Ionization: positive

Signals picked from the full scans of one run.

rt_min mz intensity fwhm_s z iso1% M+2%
10.94 553.388 1.7e1 3 - - -
10.94 578.232 1.5e1 5 - - -
10.95 333.115 2.4e1 5 - - -
10.96 112.963 1.3e1 3 - - -
10.97 241.885 1.2e1 4 - - -
10.98 333.124 2.5e1 5 - - -
10.99 110.022 3.8e1 30 - - -
10.99 577.235 3.7e1 7 - - -
10.99 775.370 1.6e1 5 - - -
10.99 113.968 4.2e1 18 - - -
10.99 1016.442 2.3e1 8 - - -
11.00 430.861 1.9e1 5 - - -
11.01 111.522 2.8e1 4 - - -
11.01 432.864 1.6e1 4 - - -
11.03 351.130 2.5e1 9 - - -
11.04 696.360 4.2e1 9 1 46 -
11.04 243.878 1.3e1 4 - - -
11.05 661.338 2.8e1 4 - - -
11.05 186.961 2.7e1 4 - - -
11.06 355.267 3.8e1 5 1 29 -
11.06 143.961 2.6e1 6 - - -
11.06 112.522 1.6e1 7 - - -
11.07 368.135 2.3e1 6 - - -
11.07 130.009 1.3e1 7 - - -
11.08 702.323 2.9e1 5 - - -
11.09 494.303 1.7e1 3 - - -
11.10 559.133 4.3e1 7 - - -
11.12 1009.419 5.3e1 6 - - -
11.12 561.133 3.7e1 8 - - -
11.12 467.097 2.2e1 6 - - -
11.13 558.122 5.9e1 3 - - -
11.13 111.522 2.2e1 13 - - -
11.13 600.139 1.2e1 8 1 44 -
11.14 100.514 3.1e1 9 - - -
11.15 141.000 1.3e1 4 - - -
11.15 1010.426 2.7e1 8 - - -
11.15 158.002 2.7e1 12 - - -
11.16 528.197 4.3e1 2 - - -
11.17 471.116 1.7e1 6 - - -
11.18 534.171 2.2e1 3 - - -
11.19 113.969 3.8e1 11 - - -
11.19 370.143 1.9e1 5 - - -
11.19 956.464 1.4e1 5 - - -
11.20 500.245 3.6e1 8 - - -
11.20 141.965 3.1e1 5 - - -
11.21 500.235 3.9e1 8 1 42 -
11.21 112.520 1.4e1 21 - - -
11.21 495.290 1.4e1 2 - - -
11.21 392.163 1.2e1 5 - - -
11.21 184.983 2.1e1 5 - - -
11.23 100.512 3.0e1 14 - - -
11.24 412.191 5.8e1 7 - - -
11.25 412.180 5.1e1 7 - - -
11.25 633.160 4.6e1 2 - - -
11.25 240.092 2.6e1 4 - - -
11.25 338.255 2.5e1 7 - - -
11.25 1039.583 1.9e1 4 - - -
11.25 241.876 1.3e1 4 - - -
11.26 139.987 3.3e1 22 - - -
11.26 141.957 2.7e1 6 - - -
11.26 289.614 1.2e1 6 - - -
11.27 535.163 2.6e1 4 - - -
11.28 637.145 5.6e1 6 - - -
11.28 184.071 1.6e1 3 - - -
11.29 597.269 2.0e1 5 - - -
11.30 601.215 7.4e1 5 1 41 -
11.30 637.155 5.5e1 6 1 37 31
11.30 140.996 1.7e1 6 - - -
11.30 1120.492 1.6e1 5 - - -
11.30 505.201 1.3e1 3 - - -
11.31 632.146 6.9e1 8 - - -
11.32 262.218 2.2e1 2 - - -
11.32 617.191 2.0e1 4 - - -
11.32 453.223 1.9e1 7 - - -
11.32 335.239 7.1e1 3 - - -
11.32 601.224 6.7e1 4 - - -
11.32 596.262 6.3e1 7 - - -
11.32 1051.523 6.1e1 4 - - -
11.32 636.154 4.8e1 6 - - -
11.32 568.183 3.8e1 3 - - -
11.32 617.170 2.1e1 6 - - -
11.32 286.110 1.9e1 3 - - -
11.32 523.980 1.2e1 5 - - -
11.33 498.276 5.0e1 7 - - -
11.33 184.983 2.6e1 4 - - -
11.33 515.281 2.3e1 4 - - -
11.34 141.958 2.8e1 3 - - -
11.34 243.206 2.0e1 6 - - -
11.35 143.961 2.0e1 9 - - -
11.35 732.238 1.8e1 3 - - -
11.36 701.311 7.5e1 8 - - -
11.36 696.353 3.2e1 7 - - -
11.37 482.295 4.0e1 3 - - -
11.37 355.262 3.3e1 7 - - -
11.37 338.260 2.6e1 7 - - -
11.37 111.521 2.2e1 8 - - -
11.37 545.244 1.7e1 3 - - -
11.37 499.276 1.5e1 4 - - -
11.37 524.248 4.6e1 5 - - -
11.38 112.018 7.5e1 6 - - -
11.38 184.979 1.9e1 3 - - -
11.38 229.136 1.7e1 6 - - -
11.38 576.162 1.3e1 7 - - -
11.39 128.953 2.4e1 17 - - -
11.42 113.967 4.1e1 31 - - -
11.42 139.991 3.2e1 7 - - -
11.43 115.968 2.9e1 46 - - -
11.43 263.230 2.0e1 5 - - -
11.43 130.973 1.6e1 2 - - -
11.43 999.514 1.3e1 4 - - -
11.44 506.226 2.3e1 3 - - -
11.45 275.189 4.9e1 3 - - -
11.45 505.219 3.8e1 5 - - -
11.46 460.249 5.8e1 5 - - -
11.46 500.235 4.3e1 5 1 38 -
11.46 293.194 4.1e1 5 - - -
11.46 110.023 3.0e1 23 - - -
11.46 334.226 2.8e1 4 - - -
11.46 562.125 1.2e1 3 - - -
11.47 1013.434 1.8e1 5 - - -
11.47 113.021 1.6e1 5 - - -
11.47 130.007 1.3e1 6 - - -
11.48 561.148 3.4e1 4 - - -
11.50 985.474 2.3e1 5 - - -
11.51 527.202 5.8e1 8 - - -
11.51 334.235 2.7e1 3 - - -
11.51 558.132 2.0e1 3 - - -
11.51 473.116 1.4e1 4 - - -
11.51 1067.354 1.2e1 7 - - -
11.52 452.213 6.5e1 6 - - -
11.52 508.242 3.9e1 7 - - -
11.52 275.193 3.7e1 4 - - -
11.52 560.143 3.0e1 6 - - -
11.52 117.962 1.2e1 6 - - -
11.52 370.152 1.2e1 3 - - -
11.53 505.229 2.9e1 3 - - -
11.53 469.087 1.2e1 5 - - -
11.53 563.151 2.7e1 5 - - -
11.53 140.997 2.0e1 4 - - -
11.53 619.196 1.9e1 3 - - -
11.53 577.182 1.9e1 7 - - -
11.55 471.211 4.1e1 7 - - -
11.55 580.232 3.0e1 3 - - -
11.55 288.617 1.5e1 4 - - -
11.57 546.312 6.1e1 5 - - -
11.57 423.245 3.3e1 4 - - -
11.57 243.199 3.1e1 5 - - -
11.57 544.251 2.8e1 3 - - -
11.57 1077.411 1.3e1 4 - - -
11.57 308.998 1.2e1 4 - - -
11.58 511.211 3.9e1 3 - - -
11.58 569.195 3.9e1 3 - - -
11.58 635.144 3.4e1 6 - - -
11.58 545.749 2.0e1 4 - - -
11.58 543.741 2.0e1 3 - - -
11.58 407.169 1.8e1 4 - - -
11.58 204.133 1.6e1 4 - - -
11.58 287.109 1.6e1 7 - - -
11.58 554.220 1.4e1 4 - - -
11.58 413.179 1.2e1 4 - - -
11.59 568.189 4.3e1 6 - - -
11.59 533.319 3.9e1 6 - - -
11.59 130.969 2.0e1 8 - - -
11.59 158.001 2.0e1 6 - - -
11.59 113.017 1.8e1 16 - - -
11.59 286.110 1.7e1 6 - - -
11.59 311.007 1.7e1 5 - - -
11.59 269.168 1.5e1 4 - - -
11.60 184.979 2.2e1 3 - - -
11.60 610.190 1.7e1 7 - - -
11.60 501.248 1.2e1 3 - - -
11.62 633.143 2.0e1 5 - - -
11.64 158.960 5.6e1 39 1 13 -
11.64 112.520 1.6e1 9 - - -
11.64 498.274 1.3e1 3 - - -
11.65 354.250 7.2e1 4 - - -
11.65 677.324 2.1e1 4 - - -
11.65 339.265 1.3e1 4 - - -
11.66 141.957 3.6e1 5 - - -
11.66 101.070 1.9e1 4 - - -
11.67 229.135 1.3e1 4 - - -
11.68 651.163 3.2e1 6 - - -
11.69 653.166 2.9e1 6 - - -
11.69 620.245 2.8e1 6 - - -
11.70 650.172 3.4e1 3 - - -
11.70 115.970 2.0e1 5 - - -
11.70 338.261 7.1e1 6 - - -
11.70 111.522 3.1e1 21 - - -
11.70 130.014 1.7e1 3 - - -
11.70 145.956 1.3e1 3 - - -
11.71 580.241 3.0e1 4 - - -
11.72 158.005 2.6e1 3 - - -
11.74 186.958 2.8e1 4 - - -
11.74 337.126 1.5e1 4 - - -
11.75 335.139 3.9e1 4 - - -
11.75 182.968 2.1e1 6 - - -
11.75 478.263 2.6e1 3 - - -
11.77 184.986 2.5e1 10 - - -
11.77 142.982 1.2e1 3 - - -
11.78 353.138 1.7e1 4 - - -
